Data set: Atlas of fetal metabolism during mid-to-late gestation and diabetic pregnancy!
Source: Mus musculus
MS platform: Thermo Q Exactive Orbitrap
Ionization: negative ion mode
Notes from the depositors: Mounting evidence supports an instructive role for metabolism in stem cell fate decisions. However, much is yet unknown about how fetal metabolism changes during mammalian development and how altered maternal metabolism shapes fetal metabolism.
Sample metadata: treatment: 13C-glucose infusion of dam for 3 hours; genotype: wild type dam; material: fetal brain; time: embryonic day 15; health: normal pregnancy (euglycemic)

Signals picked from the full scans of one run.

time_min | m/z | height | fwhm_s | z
8.05 | 169.0299 | 5.7e4 | 24 | -
8.05 | 180.9510 | 5.0e4 | 24 | -
8.05 | 244.1105 | 4.7e4 | 18 | -
8.05 | 244.1038 | 4.6e4 | 24 | -
8.05 | 96.9810 | 4.3e4 | 15 | -
8.05 | 266.0407 | 3.8e4 | 18 | -
8.10 | 146.0509 | 1.7e5 | 21 | -
8.10 | 174.0067 | 1.7e5 | 28 | -
8.10 | 146.0929 | 1.6e5 | 27 | -
8.10 | 397.1289 | 1.4e5 | 21 | -
8.10 | 96.9425 | 1.3e5 | 24 | -
8.10 | 343.0900 | 1.1e5 | 18 | -
8.10 | 243.9592 | 1.1e5 | 24 | -
8.10 | 174.0537 | 9.4e4 | 28 | -
8.10 | 96.9941 | 7.8e4 | 15 | -
8.10 | 357.1538 | 7.5e4 | 15 | -
8.10 | 172.9572 | 6.6e4 | 16 | -
8.10 | 296.0816 | 4.9e4 | 22 | -
8.10 | 267.0719 | 3.9e4 | 16 | -
8.10 | 317.1126 | 2.9e4 | 18 | -
8.10 | 116.0452 | 2.6e4 | 12 | -
8.16 | 334.1248 | 2.4e5 | 19 | -
8.16 | 357.1060 | 2.0e5 | 19 | -
8.16 | 178.0532 | 1.5e5 | 21 | -
8.16 | 382.0996 | 1.4e5 | 18 | -
8.16 | 131.9883 | 1.1e5 | 12 | -
8.16 | 272.0534 | 9.3e4 | 19 | -
8.16 | 283.0975 | 8.9e4 | 21 | -
8.16 | 343.1262 | 7.1e4 | 19 | -
8.21 | 315.0953 | 1.9e5 | 16 | 1
8.21 | 132.0686 | 9.9e4 | 22 | -
8.21 | 196.0213 | 8.7e4 | 22 | -
8.21 | 182.9555 | 8.0e4 | 36 | -
8.21 | 132.0125 | 7.0e4 | 15 | -
8.21 | 132.0334 | 7.0e4 | 19 | -
8.21 | 133.0259 | 3.8e4 | 16 | -
8.21 | 89.0423 | 3.6e4 | 24 | -
8.21 | 321.0867 | 2.9e4 | 24 | -
8.21 | 144.0110 | 2.9e4 | 25 | -
8.26 | 131.0336 | 1.3e5 | 22 | -
8.26 | 662.1469 | 1.2e5 | 15 | -
8.26 | 174.0558 | 1.1e5 | 28 | -
8.26 | 182.8971 | 1.1e5 | 37 | -
8.26 | 174.0764 | 7.6e4 | 70 | -
8.26 | 634.1518 | 6.7e4 | 12 | -
8.26 | 318.0588 | 6.0e4 | 12 | -
8.26 | 236.0766 | 6.0e4 | 19 | -
8.26 | 269.0886 | 3.6e4 | 22 | -
8.31 | 273.0376 | 2.2e5 | 28 | 1
8.31 | 620.1360 | 1.9e5 | 12 | 1
8.31 | 670.1646 | 1.2e5 | 19 | 1
8.31 | 354.0716 | 9.5e4 | 15 | -
8.31 | 162.0395 | 8.4e4 | 25 | -
8.31 | 558.0626 | 7.9e4 | 15 | -
8.31 | 154.0109 | 6.8e4 | 19 | -
8.31 | 142.0496 | 5.8e4 | 43 | -
8.31 | 243.0979 | 4.3e4 | 15 | -
8.31 | 159.0284 | 4.2e4 | 15 | -
8.31 | 416.0257 | 3.9e4 | 19 | -
8.31 | 143.0336 | 3.2e4 | 59 | -
8.31 | 472.0610 | 2.9e4 | 12 | -
8.31 | 170.9806 | 2.7e4 | 16 | -
8.31 | 324.0566 | 2.3e4 | 15 | -
8.36 | 549.0991 | 2.5e5 | 19 | 1
8.36 | 659.1125 | 2.0e5 | 12 | 1
8.36 | 349.0638 | 1.6e5 | 15 | -
8.36 | 162.0218 | 1.2e5 | 22 | -
8.36 | 206.0119 | 1.0e5 | 19 | -
8.36 | 478.0889 | 8.9e4 | 12 | -
8.36 | 975.2060 | 8.3e4 | 12 | -
8.36 | 307.0534 | 8.1e4 | 15 | -
8.36 | 248.9830 | 8.0e4 | 16 | -
8.36 | 274.1040 | 7.1e4 | 19 | -
8.36 | 192.9870 | 6.5e4 | 16 | -
8.36 | 290.0336 | 6.5e4 | 19 | -
8.36 | 571.0806 | 6.3e4 | 16 | -
8.36 | 194.0115 | 5.9e4 | 12 | -
8.36 | 530.1046 | 5.2e4 | 19 | -
8.36 | 794.1822 | 5.2e4 | 15 | -
8.36 | 509.0803 | 4.4e4 | 12 | -
8.36 | 165.0321 | 3.3e4 | 16 | -
8.36 | 128.9788 | 3.0e4 | 28 | -
8.36 | 208.0455 | 2.9e4 | 44 | -
8.36 | 191.0259 | 2.9e4 | 22 | -
8.36 | 679.1249 | 2.5e4 | 12 | -
8.36 | 94.9546 | 2.4e4 | 41 | -
8.36 | 293.1755 | 2.4e4 | 34 | -
8.42 | 429.0569 | 2.4e5 | 19 | 1
8.42 | 366.0426 | 2.3e5 | 16 | -
8.42 | 280.1032 | 1.7e5 | 19 | 1
8.42 | 229.0110 | 1.4e5 | 19 | -
8.42 | 260.0228 | 5.7e4 | 22 | -
8.42 | 409.0424 | 4.5e4 | 22 | -
8.42 | 171.0294 | 4.4e4 | 16 | -
8.42 | 224.0226 | 4.2e4 | 13 | -
8.42 | 130.9972 | 4.2e4 | 41 | -
8.42 | 149.0327 | 3.2e4 | 38 | -
8.42 | 355.0512 | 3.1e4 | 19 | -
8.42 | 498.1023 | 2.4e4 | 25 | -
8.42 | 182.9465 | 2.3e4 | 22 | -
8.42 | 131.0222 | 2.2e4 | 28 | -
8.42 | 312.0071 | 1.9e4 | 19 | -
8.42 | 166.0429 | 1.8e4 | 34 | -
8.42 | 205.1589 | 1.8e4 | 28 | -
8.47 | 362.0310 | 1.8e5 | 19 | -
8.47 | 495.0406 | 1.0e5 | 16 | -
8.47 | 698.1347 | 8.8e4 | 16 | -
8.47 | 598.0344 | 7.2e4 | 10 | -
8.47 | 313.0034 | 6.3e4 | 34 | -
8.47 | 203.0662 | 6.2e4 | 28 | -
8.47 | 914.1268 | 6.2e4 | 13 | -
8.47 | 191.0876 | 5.5e4 | 34 | -
8.47 | 427.0520 | 5.3e4 | 16 | -
8.47 | 191.0472 | 4.9e4 | 28 | -
8.47 | 144.0050 | 4.8e4 | 22 | -
8.47 | 393.0941 | 4.1e4 | 16 | -
8.47 | 337.0408 | 3.7e4 | 31 | -
8.47 | 294.9928 | 3.3e4 | 22 | -
8.47 | 209.0117 | 3.0e4 | 16 | -
8.47 | 147.0344 | 2.9e4 | 16 | -
8.47 | 385.0620 | 2.6e4 | 28 | -
8.47 | 129.0338 | 2.4e4 | 25 | -
8.47 | 129.0568 | 2.4e4 | 19 | -
8.47 | 157.0859 | 2.0e4 | 47 | -
8.52 | 515.0542 | 1.7e5 | 16 | 1
8.52 | 466.0004 | 1.6e5 | 19 | 1
8.52 | 429.0306 | 1.5e5 | 28 | -
8.52 | 612.0926 | 1.3e5 | 16 | -
8.52 | 448.0032 | 1.3e5 | 16 | -
8.52 | 232.0096 | 1.2e5 | 16 | -
8.52 | 533.0648 | 1.2e5 | 13 | 1
8.52 | 379.0277 | 1.2e5 | 19 | -
8.52 | 817.1090 | 9.7e4 | 13 | -
8.52 | 229.0823 | 9.1e4 | 22 | -
8.52 | 611.0889 | 8.6e4 | 16 | -
8.52 | 182.9549 | 7.9e4 | 34 | -
8.52 | 130.0608 | 7.1e4 | 19 | -
8.52 | 166.0132 | 6.5e4 | 31 | -
8.52 | 425.9911 | 6.1e4 | 19 | -
8.52 | 425.7837 | 5.5e4 | 13 | 3
8.52 | 425.9197 | 3.8e4 | 19 | -
8.52 | 390.9808 | 3.7e4 | 25 | -
8.52 | 517.1108 | 3.7e4 | 13 | -
8.52 | 190.9884 | 3.4e4 | 28 | -
8.52 | 150.9931 | 2.7e4 | 13 | -
8.52 | 171.1016 | 1.9e4 | 31 | -
8.52 | 399.0406 | 1.8e4 | 13 | -
8.57 | 298.0231 | 2.0e5 | 38 | -
8.57 | 258.0379 | 1.9e5 | 19 | -
8.57 | 316.0335 | 1.7e5 | 19 | -
8.57 | 628.0553 | 1.3e5 | 19 | 1
8.57 | 171.0399 | 1.3e5 | 22 | -
8.57 | 361.0171 | 1.1e5 | 13 | -
8.57 | 430.0347 | 9.2e4 | 19 | -
8.57 | 290.9671 | 7.7e4 | 19 | -
8.57 | 191.9962 | 7.4e4 | 19 | -
8.57 | 120.9794 | 7.4e4 | 19 | -
8.57 | 503.9984 | 7.4e4 | 19 | -
8.57 | 168.9896 | 7.2e4 | 16 | -
8.57 | 431.0377 | 7.2e4 | 19 | -
8.57 | 212.5065 | 6.2e4 | 19 | -
8.57 | 116.9839 | 6.0e4 | 19 | -
8.57 | 239.0159 | 5.6e4 | 25 | -
8.57 | 146.9809 | 5.0e4 | 28 | -
8.57 | 447.9897 | 4.5e4 | 16 | -
8.57 | 514.0507 | 4.3e4 | 16 | -
8.57 | 778.0791 | 3.4e4 | 13 | -
8.57 | 319.0428 | 3.0e4 | 13 | -
8.57 | 372.9702 | 2.6e4 | 16 | -
8.57 | 74.9924 | 2.3e4 | 34 | -
8.57 | 171.9994 | 2.0e4 | 12 | -
8.57 | 249.1489 | 1.7e4 | 34 | -
8.63 | 73.0281 | 1.6e5 | 25 | -
8.63 | 253.0494 | 1.5e5 | 28 | -
8.63 | 99.0073 | 1.4e5 | 38 | -
8.63 | 400.0545 | 1.2e5 | 19 | -
8.63 | 146.0267 | 8.9e4 | 28 | -
8.63 | 182.9380 | 8.6e4 | 12 | -
8.63 | 202.0711 | 6.3e4 | 31 | -
8.63 | 189.0506 | 6.1e4 | 19 | -
8.63 | 312.0250 | 5.2e4 | 12 | -
8.63 | 192.0127 | 5.0e4 | 28 | -
8.63 | 190.9914 | 4.1e4 | 28 | -
8.63 | 425.9320 | 4.1e4 | 13 | -
8.63 | 94.9912 | 3.9e4 | 81 | -
8.63 | 74.0314 | 3.7e4 | 19 | -
8.63 | 426.0453 | 3.7e4 | 19 | -
8.63 | 184.9342 | 2.9e4 | 25 | -
8.63 | 339.0562 | 2.7e4 | 16 | -
8.63 | 364.9844 | 2.6e4 | 19 | -
8.63 | 382.9946 | 2.4e4 | 16 | -
8.63 | 100.0107 | 2.4e4 | 16 | -
8.63 | 401.0053 | 2.2e4 | 13 | -
8.63 | 129.0021 | 2.2e4 | 25 | -
8.63 | 131.0246 | 2.1e4 | 16 | -
8.63 | 220.1460 | 1.9e4 | 19 | -
8.63 | 84.0440 | 1.8e4 | 19 | -
8.68 | 351.0466 | 1.9e5 | 16 | -
8.68 | 243.0268 | 1.5e5 | 22 | -
8.68 | 567.0397 | 1.2e5 | 19 | -
8.68 | 708.0589 | 1.2e5 | 16 | -
8.68 | 464.0465 | 9.1e4 | 16 | -
8.68 | 323.0770 | 6.6e4 | 19 | -
8.68 | 117.0314 | 6.0e4 | 22 | -
8.68 | 117.0514 | 5.4e4 | 19 | -
8.68 | 147.0755 | 4.7e4 | 25 | -
8.68 | 331.0363 | 4.4e4 | 12 | -
8.68 | 888.1104 | 4.3e4 | 12 | -
8.68 | 117.0216 | 3.7e4 | 12 | -
8.68 | 182.9739 | 3.1e4 | 41 | -
8.73 | 398.1294 | 1.5e5 | 22 | 1
8.73 | 849.0779 | 7.4e4 | 12 | -
8.73 | 172.0239 | 5.3e4 | 32 | -
8.73 | 467.0899 | 5.2e4 | 16 | -
8.73 | 350.0489 | 4.3e4 | 19 | -
8.73 | 281.1567 | 4.0e4 | 13 | -
8.73 | 117.0034 | 3.8e4 | 19 | -
8.73 | 147.0085 | 3.6e4 | 31 | -
8.73 | 318.9862 | 3.2e4 | 16 | -
8.73 | 332.0381 | 3.0e4 | 16 | -
8.73 | 464.0958 | 2.8e4 | 16 | -
8.73 | 105.9345 | 1.7e4 | 53 | -
8.78 | 140.0161 | 2.4e5 | 22 | -
8.78 | 444.0309 | 2.3e5 | 19 | -
8.78 | 161.9925 | 2.3e5 | 22 | -
8.78 | 141.0076 | 1.7e5 | 19 | -
8.78 | 986.1248 | 1.6e5 | 13 | -
8.78 | 340.9966 | 1.6e5 | 16 | -
8.78 | 140.0327 | 1.5e5 | 22 | -
8.78 | 140.0173 | 1.0e5 | 25 | -
8.78 | 585.0511 | 9.9e4 | 13 | -
8.78 | 351.0989 | 9.8e4 | 19 | -
8.78 | 139.9892 | 9.8e4 | 22 | -
8.78 | 260.0883 | 9.2e4 | 28 | -
8.78 | 447.0945 | 8.5e4 | 22 | -
8.78 | 295.0806 | 8.2e4 | 16 | -
8.78 | 726.0688 | 8.1e4 | 13 | -
8.78 | 140.0190 | 6.5e4 | 25 | -
8.78 | 223.9932 | 5.8e4 | 19 | -
8.78 | 180.0033 | 5.7e4 | 19 | -
8.78 | 867.0865 | 5.7e4 | 13 | -
8.78 | 195.9683 | 5.5e4 | 19 | -
8.78 | 539.1480 | 4.2e4 | 13 | -
8.78 | 464.0043 | 4.1e4 | 13 | -
8.78 | 179.9905 | 3.9e4 | 16 | -
8.78 | 282.0271 | 3.5e4 | 13 | -
8.78 | 246.9609 | 2.0e4 | 35 | -
8.83 | 217.9882 | 2.0e5 | 16 | -
8.83 | 167.9960 | 2.0e5 | 19 | -
8.83 | 102.0264 | 1.5e5 | 13 | -
8.83 | 139.9868 | 1.1e5 | 13 | -
8.83 | 148.0231 | 9.2e4 | 13 | -
8.83 | 233.0771 | 9.2e4 | 22 | -
8.83 | 407.1061 | 7.8e4 | 13 | -
8.83 | 140.0021 | 7.0e4 | 22 | -
8.83 | 103.0297 | 5.9e4 | 13 | -
8.83 | 201.0507 | 5.8e4 | 13 | -
8.83 | 276.0832 | 5.3e4 | 16 | -
8.83 | 274.1405 | 5.0e4 | 16 | -
8.83 | 295.9658 | 4.5e4 | 16 | -
8.83 | 149.0263 | 4.0e4 | 13 | -
8.83 | 160.0237 | 3.8e4 | 22 | -
8.89 | 140.0298 | 2.4e5 | 22 | -
8.89 | 367.1042 | 2.4e5 | 12 | -
8.89 | 266.0876 | 2.0e5 | 22 | -
8.89 | 219.9772 | 1.9e5 | 28 | -
8.89 | 520.0255 | 1.7e5 | 13 | -
8.89 | 297.9549 | 1.6e5 | 10 | -
8.89 | 219.0613 | 1.4e5 | 16 | -
8.89 | 240.0176 | 1.2e5 | 19 | -
8.89 | 303.0940 | 8.7e4 | 13 | -
8.89 | 246.0725 | 8.4e4 | 16 | -
8.89 | 163.0236 | 6.3e4 | 53 | -
8.89 | 366.1080 | 6.3e4 | 15 | -
8.89 | 161.0078 | 4.4e4 | 16 | -
8.89 | 231.0267 | 3.8e4 | 16 | -
8.89 | 140.0211 | 3.7e4 | 25 | -
8.89 | 448.1122 | 3.2e4 | 19 | -
8.94 | 96.9775 | 2.1e5 | 12 | -
8.94 | 715.9795 | 2.1e5 | 9 | -
8.94 | 287.9943 | 1.9e5 | 12 | -
8.94 | 139.9937 | 1.9e5 | 22 | -
8.94 | 229.0110 | 1.8e5 | 19 | -
8.94 | 476.9835 | 1.7e5 | 9 | -
8.94 | 221.0591 | 1.7e5 | 19 | -
8.94 | 397.0784 | 1.3e5 | 18 | -
8.94 | 259.9700 | 1.2e5 | 15 | -
8.94 | 364.0642 | 1.1e5 | 12 | -
8.94 | 291.0117 | 1.1e5 | 12 | -
8.94 | 319.0357 | 6.8e4 | 9 | -
8.94 | 194.9959 | 6.6e4 | 22 | -
8.94 | 445.0166 | 6.3e4 | 12 | -
8.94 | 252.0385 | 5.9e4 | 25 | -
8.94 | 377.9211 | 5.5e4 | 19 | -
8.94 | 335.1007 | 5.1e4 | 12 | -
8.94 | 396.0819 | 4.3e4 | 15 | -
8.94 | 105.0179 | 4.0e4 | 63 | -
8.94 | 78.9653 | 3.9e4 | 44 | -
8.94 | 362.9956 | 3.4e4 | 31 | -
8.94 | 280.0349 | 3.0e4 | 51 | -
8.99 | 672.9370 | 2.2e5 | 12 | -
8.99 | 170.9958 | 2.1e5 | 47 | -
8.99 | 179.0821 | 1.8e5 | 25 | -
8.99 | 574.9601 | 1.7e5 | 12 | -
8.99 | 103.0023 | 1.4e5 | 25 | -
8.99 | 431.0351 | 1.4e5 | 15 | -
8.99 | 357.9466 | 1.3e5 | 22 | -
8.99 | 326.9881 | 1.3e5 | 15 | -
8.99 | 420.0206 | 1.1e5 | 15 | -
8.99 | 455.9236 | 1.0e5 | 25 | -
8.99 | 523.9972 | 8.6e4 | 25 | -
8.99 | 182.9548 | 8.3e4 | 60 | -
8.99 | 284.0219 | 8.1e4 | 22 | -
8.99 | 694.9190 | 7.1e4 | 12 | -
8.99 | 394.0663 | 6.6e4 | 22 | -
8.99 | 194.9103 | 6.4e4 | 19 | -
8.99 | 176.9265 | 5.7e4 | 19 | -
8.99 | 96.9642 | 5.6e4 | 35 | -
8.99 | 398.9546 | 4.9e4 | 12 | -
8.99 | 256.9096 | 4.5e4 | 28 | -
8.99 | 177.0394 | 2.8e4 | 34 | -
8.99 | 256.9168 | 2.8e4 | 31 | -
8.99 | 79.9650 | 2.7e4 | 25 | -
9.04 | 238.8936 | 2.0e5 | 22 | -
9.04 | 220.8829 | 1.8e5 | 22 | -
9.04 | 179.0467 | 1.6e5 | 19 | -
9.04 | 770.9143 | 1.4e5 | 12 | -
9.04 | 178.9390 | 1.2e5 | 19 | -
9.04 | 122.9055 | 1.2e5 | 19 | -
9.04 | 194.9529 | 1.2e5 | 19 | -
9.04 | 133.0276 | 1.1e5 | 12 | -
9.04 | 179.0614 | 9.9e4 | 28 | -
9.04 | 194.9334 | 9.9e4 | 19 | -
9.04 | 292.9365 | 9.8e4 | 15 | -
9.04 | 194.9639 | 8.4e4 | 12 | -
9.04 | 137.9391 | 4.8e4 | 25 | -
9.04 | 239.0763 | 4.5e4 | 22 | -
9.04 | 235.0128 | 4.3e4 | 19 | -
9.04 | 184.9324 | 4.2e4 | 103 | -
9.04 | 386.9720 | 3.9e4 | 22 | -
9.04 | 141.0176 | 3.3e4 | 25 | -
9.04 | 232.9787 | 3.2e4 | 38 | -
9.04 | 93.0332 | 2.9e4 | 59 | -
9.04 | 264.0380 | 2.8e4 | 28 | -
9.04 | 159.0651 | 1.9e4 | 405 | -
9.09 | 140.9160 | 2.5e5 | 22 | -
9.09 | 236.9019 | 2.1e5 | 31 | -
9.09 | 96.9717 | 1.8e5 | 22 | -
9.09 | 133.0067 | 1.6e5 | 22 | -
9.09 | 96.9943 | 1.6e5 | 31 | -
9.09 | 629.8948 | 1.5e5 | 19 | -
9.09 | 135.9437 | 1.1e5 | 22 | -
9.09 | 96.9812 | 1.0e5 | 19 | -
9.09 | 176.8715 | 9.0e4 | 15 | -
9.09 | 336.8698 | 8.8e4 | 19 | -
9.09 | 363.0185 | 8.2e4 | 25 | -
9.09 | 96.9640 | 7.9e4 | 22 | -
9.09 | 318.8599 | 7.7e4 | 19 | -
9.09 | 496.8616 | 7.6e4 | 15 | -
9.09 | 359.1188 | 7.4e4 | 19 | -
9.09 | 392.9037 | 7.3e4 | 19 | -
9.09 | 553.9004 | 7.3e4 | 22 | -
9.09 | 651.8773 | 7.0e4 | 19 | -
9.09 | 727.8717 | 6.4e4 | 12 | -
9.09 | 96.9544 | 6.1e4 | 25 | -
9.09 | 555.8636 | 5.7e4 | 19 | -
9.09 | 125.0230 | 5.7e4 | 22 | -
9.09 | 201.0370 | 5.6e4 | 28 | -
9.09 | 139.0056 | 4.3e4 | 25 | -
9.09 | 225.0607 | 4.0e4 | 15 | -
9.09 | 73.2308 | 4.0e4 | 15 | -
9.09 | 382.9946 | 3.8e4 | 19 | -
9.09 | 410.9532 | 3.8e4 | 25 | -
9.09 | 78.9390 | 3.8e4 | 31 | -
9.09 | 261.0374 | 3.5e4 | 12 | -
9.09 | 314.9923 | 3.5e4 | 25 | -
9.09 | 206.0658 | 3.3e4 | 12 | -
9.09 | 280.0126 | 3.1e4 | 25 | -
9.09 | 325.1836 | 2.8e4 | 54 | -
9.09 | 496.9308 | 2.8e4 | 22 | -
9.14 | 432.8554 | 2.1e5 | 19 | -
9.14 | 96.9438 | 2.1e5 | 12 | -
9.14 | 352.8894 | 2.1e5 | 28 | -
9.14 | 179.0271 | 1.9e5 | 19 | -
9.14 | 387.1165 | 1.9e5 | 22 | -
9.14 | 179.1176 | 1.7e5 | 22 | -
9.14 | 454.9751 | 1.6e5 | 25 | 1
9.14 | 96.9712 | 1.5e5 | 25 | -
9.14 | 299.0142 | 1.3e5 | 31 | -
9.14 | 320.0661 | 1.3e5 | 13 | -
9.14 | 178.9934 | 1.3e5 | 22 | -
9.14 | 133.9982 | 1.3e5 | 16 | -
9.14 | 360.0086 | 1.1e5 | 25 | -
9.14 | 293.0554 | 1.1e5 | 19 | -
9.14 | 196.8937 | 8.4e4 | 34 | -
9.14 | 133.0028 | 8.2e4 | 16 | -
9.14 | 398.8852 | 7.6e4 | 15 | -
9.14 | 176.9964 | 6.8e4 | 15 | -
9.14 | 586.8527 | 6.6e4 | 16 | -
9.14 | 133.0211 | 6.0e4 | 22 | -
